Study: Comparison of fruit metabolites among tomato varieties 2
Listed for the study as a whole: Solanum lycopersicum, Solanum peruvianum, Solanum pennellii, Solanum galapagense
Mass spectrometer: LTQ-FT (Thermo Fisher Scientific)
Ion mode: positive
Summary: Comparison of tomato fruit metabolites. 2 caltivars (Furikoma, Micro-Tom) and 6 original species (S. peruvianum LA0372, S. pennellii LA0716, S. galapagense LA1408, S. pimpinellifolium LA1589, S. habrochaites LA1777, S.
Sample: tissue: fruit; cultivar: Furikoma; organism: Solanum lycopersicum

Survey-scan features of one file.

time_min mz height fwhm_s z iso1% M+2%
28.31 235.154 4.2e3 10 - - -
28.34 409.048 2.5e4 7 - - -
28.34 274.073 1.0e4 8 - - -
28.34 266.236 4.5e3 43 - - -
28.37 810.900 3.0e4 22 - - -
28.37 1495.768 1.3e4 10 - - -
28.46 810.935 1.3e4 164 - - -
28.46 376.028 9.0e3 16 - - -
28.46 610.303 5.3e3 64 - - -
28.49 380.042 5.3e3 19 - - -
28.53 236.184 5.1e4 40 - - -
28.53 381.035 2.0e4 41 - - -
28.53 541.273 8.3e3 48 3 123 -
28.56 539.624 8.9e3 12 - - -
28.56 1125.684 7.1e3 33 - - -
28.60 142.097 4.7e4 24 - - -
28.60 249.206 2.7e4 35 - - -
28.60 811.436 6.0e3 60 - - -
28.63 359.748 8.5e3 12 - - -
28.67 378.038 3.1e4 17 - - -
28.67 382.029 1.4e4 32 - - -
28.67 469.347 6.4e3 46 - - -
28.67 1139.613 3.9e3 23 - - -
28.70 142.098 4.7e4 8 - - -
28.74 324.207 1.0e4 11 - - -
28.74 609.240 6.7e3 26 - - -
28.74 267.235 4.7e3 11 - - -
28.77 546.278 7.9e3 23 - - -
28.77 810.447 6.5e3 50 - - -
28.81 541.281 2.8e4 52 - - -
28.81 540.621 5.6e3 41 - - -
28.84 269.811 9.4e3 21 - - -
28.84 294.264 6.2e3 36 - - -
28.88 381.035 2.0e4 17 - - -
28.91 1118.687 7.4e3 66 - - -
28.91 236.178 6.0e3 37 - - -
28.95 239.212 1.5e4 31 - - -
28.95 308.000 1.5e4 44 - - -
28.95 199.029 6.4e3 33 - - -
28.98 1101.632 4.5e3 12 - - -
29.09 143.060 6.3e3 27 - - -
29.12 244.191 3.2e4 6 - - -
29.12 207.159 1.2e4 70 - - -
29.12 1123.643 7.0e3 39 - - -
29.16 379.039 5.7e4 12 - - -
29.16 142.097 5.3e4 22 - - -
29.19 273.076 2.7e4 12 - - -
29.19 541.617 7.8e3 23 - - -
29.22 551.351 9.6e3 35 - - -
29.32 541.281 2.3e4 8 - - -
29.32 198.185 1.6e4 31 - - -
29.32 377.035 5.0e3 12 - - -
29.39 611.287 2.8e4 230 - - -
29.43 198.185 1.3e4 39 - - -
29.43 1102.664 6.3e3 64 - - -
29.43 377.047 5.1e3 10 - - -
29.43 469.347 5.0e3 25 - - -
29.46 378.040 3.0e4 10 - - -
29.46 249.206 2.5e4 41 - - -
29.46 359.745 9.4e3 43 - - -
29.46 1495.777 8.4e3 10 - - -
29.50 540.604 1.6e4 43 - - -
29.50 143.118 1.0e4 95 - - -
29.50 311.995 4.6e3 43 - - -
29.53 381.035 2.2e4 54 - - -
29.57 303.086 3.9e4 10 - - -
29.57 810.873 1.1e4 49 2 61 -
29.57 143.060 5.3e3 14 - - -
29.57 780.522 5.0e3 27 - - -
29.60 378.024 9.9e3 18 - - -
29.63 269.812 1.0e4 47 - - -
29.63 1119.689 5.1e3 12 - - -
29.66 224.186 1.5e4 130 - - -
29.66 382.029 1.4e4 66 - - -
29.66 810.447 6.0e3 82 - - -
29.73 236.184 4.9e4 10 - - -
29.77 470.357 1.0e4 154 - - -
29.80 819.414 5.8e3 50 - - -
29.84 541.281 2.8e4 70 - - -
29.84 309.998 1.5e4 46 - - -
29.84 780.536 9.7e3 12 - - -
29.87 359.749 9.8e3 41 - - -
29.87 539.616 9.8e3 63 - - -
29.87 376.026 8.8e3 33 - - -
29.87 359.743 8.0e3 10 - - -
29.91 142.097 5.0e4 17 - - -
29.91 812.418 1.2e4 25 - - -
29.91 539.626 1.1e4 32 - - -
29.91 324.207 6.5e3 13 - - -
29.94 142.098 5.8e3 21 - - -
29.98 266.233 3.1e4 36 - - -
29.98 195.088 5.1e3 38 - - -
30.01 377.035 7.0e3 23 - - -
30.05 612.209 7.8e3 35 - - -
30.05 782.550 7.0e3 32 - - -
30.05 376.050 6.6e3 13 - - -
30.05 1118.686 6.5e3 25 - - -
30.05 311.995 6.0e3 11 - - -
30.05 609.310 4.6e3 19 - - -
30.05 236.178 4.1e3 17 - - -
